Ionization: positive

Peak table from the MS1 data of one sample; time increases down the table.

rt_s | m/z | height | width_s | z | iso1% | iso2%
191 | 863.408 | 1.6e4 | 3 | - | - | -
191 | 464.283 | 1.1e4 | 3 | 2 | 58 | -
191 | 745.886 | 7.7e3 | 2 | 2 | 93 | -
191 | 529.805 | 7.4e3 | 2 | 2 | 78 | -
191 | 864.211 | 5.7e3 | 3 | - | - | -
191 | 627.548 | 4.8e3 | 3 | - | - | -
191 | 863.611 | 1.9e4 | 3 | - | - | -
191 | 477.305 | 1.8e4 | 3 | 2 | 54 | -
191 | 863.811 | 1.4e4 | 2 | - | - | -
191 | 719.714 | 1.2e4 | 3 | 3 | 132 | -
191 | 864.009 | 9.5e3 | 3 | - | - | -
191 | 540.288 | 6.1e3 | 3 | - | - | -
191 | 863.202 | 5.9e3 | 3 | - | - | -
192 | 672.850 | 9.4e3 | 2 | 2 | 85 | -
192 | 521.804 | 6.4e3 | 3 | 2 | 79 | -
192 | 239.969 | 6.2e3 | 6 | - | - | -
192 | 381.134 | 9.3e3 | 2 | 2 | 39 | -
192 | 566.270 | 6.7e3 | 3 | 2 | 63 | -
192 | 723.318 | 6.3e3 | 3 | 1 | 60 | -
192 | 745.285 | 6.3e3 | 2 | - | - | -
192 | 566.515 | 5.8e3 | 2 | - | - | -
193 | 579.311 | 1.2e4 | 3 | 2 | 60 | -
193 | 670.658 | 1.0e4 | 3 | 3 | 99 | -
193 | 503.248 | 1.0e4 | 2 | 2 | 62 | -
193 | 672.683 | 6.4e3 | 3 | - | - | -
193 | 870.410 | 5.8e3 | 4 | 2 | 75 | -
193 | 399.193 | 4.8e3 | 3 | 3 | 58 | -
193 | 430.242 | 2.5e4 | 2 | 1 | 23 | -
193 | 919.950 | 1.3e4 | 3 | 2 | 102 | -
193 | 503.495 | 9.5e3 | 3 | - | - | -
193 | 286.227 | 8.1e3 | 2 | 2 | 38 | -
193 | 626.290 | 7.0e3 | 2 | 3 | 78 | -
193 | 548.793 | 5.8e3 | 2 | - | - | -
193 | 641.343 | 5.2e3 | 4 | - | - | -
193 | 966.509 | 4.9e3 | 2 | - | - | -
193 | 605.302 | 4.8e3 | 3 | 3 | 70 | -
193 | 920.448 | 1.3e4 | 2 | 1 | 29 | -
193 | 789.406 | 1.2e4 | 3 | 2 | 85 | -
193 | 581.337 | 7.6e3 | 3 | 3 | 121 | -
193 | 657.335 | 7.5e3 | 2 | 3 | 93 | -
